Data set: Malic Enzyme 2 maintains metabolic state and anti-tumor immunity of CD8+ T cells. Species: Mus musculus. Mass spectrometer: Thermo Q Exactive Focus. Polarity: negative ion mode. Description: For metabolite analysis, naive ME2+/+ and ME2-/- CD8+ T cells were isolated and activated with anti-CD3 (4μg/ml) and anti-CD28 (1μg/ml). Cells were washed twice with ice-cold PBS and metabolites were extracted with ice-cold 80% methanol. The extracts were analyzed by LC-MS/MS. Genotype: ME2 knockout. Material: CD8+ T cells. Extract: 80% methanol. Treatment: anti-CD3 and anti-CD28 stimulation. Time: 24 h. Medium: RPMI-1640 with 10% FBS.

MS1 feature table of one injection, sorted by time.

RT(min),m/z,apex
2.33,915.601,1.3e5
2.35,265.131,1.5e5
2.36,207.013,7.4e5
2.36,564.346,5.3e5
2.36,107.025,2.4e5
2.36,237.117,1.9e5
2.36,279.128,1.4e5
2.38,387.328,3.3e5
2.38,554.338,2.4e5
2.38,580.341,2.1e5
2.38,799.502,1.6e5
2.38,365.343,1.3e5
2.39,433.264,1.2e6
2.39,423.328,7.1e5
2.39,363.328,1.7e5
2.39,367.359,1.6e5
2.39,361.312,1.5e5
2.41,327.234,1.9e6
2.41,359.296,1.7e6
2.41,76.970,1.7e6
2.41,116.935,1.6e6
2.41,695.313,1.3e6
2.41,255.114,4.0e5
2.41,333.092,3.9e5
2.41,769.504,3.3e5
2.41,445.370,3.1e5
2.41,337.312,3.1e5
2.41,407.296,3.0e5
2.41,483.170,2.8e5
2.41,339.328,2.0e5
2.41,357.281,1.4e5
2.41,697.293,1.4e5
2.42,311.296,9.5e5
2.42,333.281,7.0e5
2.42,277.145,5.0e5
2.42,187.007,3.5e5
2.42,148.907,3.0e5
2.42,335.296,2.9e5
2.42,82.954,2.4e5
2.42,407.248,1.8e5
2.44,329.249,1.8e6
2.44,309.280,1.2e6
2.44,339.234,5.2e5
2.44,137.025,4.8e5
2.44,482.177,2.4e5
2.44,443.248,2.1e5
2.44,649.455,2.0e5
2.44,180.992,1.8e5
2.44,655.423,1.7e5
2.44,70.816,1.7e5
2.44,319.265,1.4e5
2.44,130.993,1.4e5
2.44,447.385,1.3e5
2.45,305.249,1.6e6
2.45,307.265,1.5e6
2.45,365.268,8.3e5
2.45,393.251,7.4e5
2.45,295.265,3.2e5
2.45,193.911,2.7e5
2.45,347.260,2.6e5
2.45,325.104,2.5e5
2.45,265.208,2.2e5
2.45,472.300,2.1e5
2.45,368.243,1.8e5
2.45,276.800,1.5e5
2.47,343.171,1.2e6
2.47,233.155,1.1e6
2.47,323.257,4.0e5
2.47,371.067,3.5e5
2.47,172.992,2.7e5
2.47,379.253,2.4e5
2.47,261.223,2.4e5
2.47,291.197,1.8e5
2.47,287.143,1.6e5
2.47,459.328,1.3e5
2.48,269.249,2.1e6
2.48,373.046,8.6e5
2.48,270.208,8.6e5
2.48,767.548,6.8e5
2.48,283.276,5.1e5
2.48,323.107,5.1e5
2.48,249.150,4.2e5
2.48,250.055,3.9e5
2.48,390.241,3.3e5
2.48,233.192,2.6e5
2.48,519.407,2.6e5
2.48,265.163,2.3e5
2.48,435.349,2.2e5
2.48,567.259,2.0e5
2.48,409.203,1.7e5
2.48,180.879,1.7e5
2.48,139.077,1.5e5
2.50,116.907,1.7e6
2.50,335.187,1.4e6
2.50,273.128,1.4e6
2.50,313.079,1.0e6
2.50,295.226,1.0e6
2.50,396.349,1.0e6
2.50,483.276,9.3e5
2.50,221.155,6.2e5
2.50,529.282,6.1e5
2.50,519.253,5.7e5
2.50,267.234,5.1e5
2.50,336.328,4.4e5
2.50,194.083,4.2e5
2.50,298.047,3.8e5
2.50,225.150,3.7e5
2.50,281.060,3.7e5
2.50,967.559,3.5e5
2.50,129.092,3.5e5
2.50,118.993,3.3e5
2.50,596.335,3.2e5
2.50,299.045,3.0e5
2.50,373.204,2.6e5
2.50,164.891,1.6e5
2.50,247.171,1.6e5
2.50,239.129,1.6e5
2.50,314.078,1.4e5
2.50,281.143,1.4e5
2.50,92.928,1.4e5
2.51,739.517,2.0e6
2.51,146.966,2.0e6
2.51,434.267,1.8e6
2.51,171.103,8.4e5
2.51,351.222,7.6e5
2.51,277.218,5.7e5
2.51,630.486,5.6e5
2.51,187.098,5.4e5
2.51,91.022,5.4e5
2.51,393.114,5.3e5
2.51,301.167,4.5e5
2.51,178.881,4.2e5
2.51,167.144,4.0e5
2.51,433.229,3.6e5
2.51,303.103,3.4e5
2.51,340.211,2.7e5
2.51,394.118,2.5e5
2.51,339.216,2.3e5
2.51,274.126,1.8e5
2.51,353.211,1.7e5
2.51,235.171,1.7e5
2.51,195.140,1.4e5
2.53,417.323,6.6e5
2.53,265.158,6.4e5
2.53,640.401,3.2e5
2.53,546.273,2.5e5
2.53,443.198,2.4e5
2.53,319.078,2.1e5
2.53,197.098,1.7e5
2.53,315.076,1.6e5
2.54,177.017,4.8e5
2.54,520.082,3.0e5
2.54,317.829,2.8e5
2.54,428.339,1.5e5
2.56,389.292,1.0e6
2.56,289.087,7.9e5
2.56,231.944,5.5e5
2.56,241.039,5.2e5
2.56,435.104,4.5e5
2.56,299.027,3.7e5
2.56,243.054,2.9e5
2.56,149.010,2.7e5
2.56,605.060,2.4e5
2.56,155.027,2.2e5
2.56,377.224,2.1e5
2.56,101.981,2.1e5
2.56,486.877,1.8e5
2.56,162.940,1.7e5
2.56,104.026,1.5e5
2.56,209.949,1.4e5
2.57,513.135,2.6e5
2.57,261.042,2.5e5
2.57,366.100,1.9e5
2.57,225.008,1.8e5
2.57,121.041,1.5e5
2.57,417.874,1.5e5
2.57,259.112,1.4e5
2.59,119.947,3.6e5
2.59,256.064,3.5e5
2.59,126.996,2.0e5
2.59,145.051,1.9e5
2.59,97.030,1.7e5
2.59,301.218,1.6e5
2.59,270.026,1.5e5
2.59,335.296,1.4e5
2.60,482.296,7.7e5
2.60,223.035,4.4e5
2.60,669.439,2.6e5
2.60,697.470,2.1e5
2.60,350.307,1.5e5
2.60,177.092,1.4e5
2.60,291.197,1.3e5
2.62,156.964,1.4e6
2.62,138.020,5.8e5
2.62,213.186,4.7e5
2.62,283.257,3.2e5
2.62,413.198,2.5e5
2.62,559.293,2.3e5
2.62,277.018,1.8e5
2.62,505.391,1.8e5
2.62,897.482,1.8e5
2.62,337.909,1.7e5
2.62,93.035,1.5e5
2.62,211.077,1.3e5
2.64,197.061,1.6e6
2.64,297.244,7.6e5
2.64,175.116,5.8e5
2.64,255.178,3.7e5
2.64,252.931,2.4e5
2.64,255.248,2.2e5
2.64,293.213,1.5e5
2.64,258.244,1.4e5
2.64,374.046,1.3e5
2.65,630.486,2.4e5
2.65,546.272,1.5e5
2.65,225.056,1.4e5
2.67,293.176,3.6e5
2.67,151.040,2.5e5
2.67,236.106,2.2e5
2.67,130.993,1.8e5
2.67,239.202,1.6e5
2.68,362.173,5.6e5
2.68,401.900,3.2e5
2.68,312.255,2.4e5
2.68,225.186,2.3e5
2.68,298.247,2.0e5
2.68,234.159,1.5e5
2.70,317.083,6.5e5
2.70,265.152,4.6e5
2.70,223.021,3.8e5
2.70,435.270,3.3e5
2.70,239.052,2.9e5
2.70,255.291,2.6e5
2.70,316.922,2.6e5
2.70,567.259,1.8e5
2.70,501.217,1.5e5
2.71,106.041,1.2e6
2.71,165.041,7.0e5
2.71,223.022,5.4e5
2.71,437.242,3.9e5
2.71,223.076,1.9e5
2.71,158.960,1.7e5
2.71,187.134,1.6e5
2.71,146.961,1.4e5
2.71,121.944,1.3e5
2.73,129.056,2.0e6
2.73,269.213,7.5e5
2.73,218.048,4.6e5
2.73,144.046,2.8e5
2.73,99.926,2.7e5
2.73,437.104,2.3e5
2.73,241.941,2.1e5
2.73,226.032,1.3e5
2.74,156.964,1.3e6
2.74,241.039,6.3e5
2.74,185.155,4.2e5
2.74,179.038,2.4e5
2.74,284.224,2.0e5
2.74,224.035,1.5e5
2.74,255.197,1.4e5
2.76,221.082,6.0e5
2.76,92.026,3.0e5
2.76,314.026,2.8e5
2.76,177.092,2.7e5
2.76,239.112,1.6e5
2.76,133.066,1.3e5
2.77,91.030,7.6e5
2.77,279.124,6.5e5
2.77,106.041,6.5e5
2.77,299.260,5.2e5
2.77,135.045,2.8e5
2.77,265.139,1.9e5
2.77,439.031,1.8e5
2.77,121.041,1.5e5
2.77,169.087,1.4e5
2.79,138.020,5.6e5
2.79,223.039,2.4e5
2.79,523.005,1.8e5
2.79,207.946,1.7e5
2.80,213.056,1.5e6
2.80,73.030,1.1e6
2.80,375.032,6.6e5
2.80,126.996,2.0e5
2.80,146.025,1.4e5
2.82,226.182,5.4e5
2.82,438.027,5.2e5
2.82,433.333,3.3e5
2.82,292.923,1.8e5
2.82,235.138,1.7e5
2.82,215.005,1.5e5
2.82,227.166,1.5e5
2.82,241.181,1.4e5
2.83,256.192,3.2e5
2.83,766.541,1.6e5
2.83,99.009,1.3e5
2.85,279.922,2.8e5
2.85,212.166,2.2e5
2.85,209.155,2.2e5
2.85,559.306,2.2e5
2.85,255.227,2.1e5
2.85,661.418,1.4e5
2.85,146.961,1.3e5
2.87,271.228,7.7e5
2.87,705.445,1.8e5
2.87,435.360,1.4e5
2.87,555.274,1.4e5
2.87,793.499,1.3e5
2.88,78.919,9.4e5
2.88,333.078,9.2e5
2.88,109.041,3.9e5
2.88,253.145,2.6e5
2.88,509.290,1.7e5
2.88,749.471,1.6e5
2.88,334.226,1.5e5
2.88,365.118,1.4e5
2.90,163.897,2.1e5
2.90,669.460,1.9e5
2.90,357.102,1.3e5
2.91,355.074,1.1e6
2.91,80.917,1.0e6
2.91,415.095,6.0e5
2.91,503.048,4.4e5
2.91,221.119,3.8e5
2.91,158.061,3.7e5
2.91,171.060,3.1e5
2.91,165.895,2.3e5
2.91,391.051,2.3e5
2.93,74.007,2.1e6
2.93,418.070,1.7e6
2.93,396.088,8.5e5
2.93,417.075,5.4e5
2.93,667.191,3.3e5
2.93,440.052,2.8e5
2.93,689.173,2.1e5
2.93,273.034,2.1e5
2.93,395.067,2.0e5
2.93,588.025,1.9e5
2.93,434.044,1.6e5
2.93,117.035,1.4e5
2.93,71.991,1.3e5
2.94,163.077,6.1e5
2.94,353.197,4.4e5
2.94,95.025,2.4e5
2.94,149.061,2.2e5
2.94,243.197,1.5e5
2.96,315.255,4.8e5
2.96,214.145,4.5e5
2.96,223.037,3.0e5
2.96,313.239,2.6e5
2.96,213.150,2.2e5
2.96,82.030,1.9e5
2.96,265.159,1.3e5
2.97,255.114,1.2e6
2.97,138.020,5.1e5
2.97,199.134,2.9e5
2.97,212.024,1.4e5
2.97,146.961,1.3e5
2.97,176.072,1.3e5
2.99,129.092,9.6e5
2.99,285.208,3.0e5
2.99,370.109,2.5e5
2.99,241.051,2.1e5
2.99,163.040,2.1e5
2.99,261.223,2.0e5
2.99,201.114,2.0e5
2.99,131.072,1.9e5
2.99,750.510,1.3e5
3.00,790.562,2.1e6
3.00,762.509,1.6e6
3.00,838.562,1.6e6
3.00,738.509,1.6e6
3.00,892.609,1.6e6
3.00,115.077,1.6e6
3.00,171.103,1.5e6
3.00,229.135,1.3e6
3.00,766.541,1.3e6
3.00,764.525,1.2e6
3.00,916.609,1.2e6
3.00,270.208,1.1e6
3.00,722.515,1.0e6
3.00,746.514,9.6e5
3.00,812.546,8.9e5
3.00,213.026,7.6e5
3.00,788.525,6.5e5
3.00,826.562,5.5e5
3.00,888.578,5.3e5
3.00,852.614,5.3e5
3.00,826.598,4.8e5
3.00,93.398,4.7e5
3.00,267.091,4.1e5
3.00,256.192,4.0e5
3.00,233.094,3.5e5
3.00,944.641,3.3e5
3.00,185.119,3.2e5
3.00,329.095,3.2e5
3.00,914.594,3.0e5
3.00,329.234,3.0e5
3.00,854.593,2.9e5
3.00,716.526,2.8e5
3.00,351.103,2.7e5
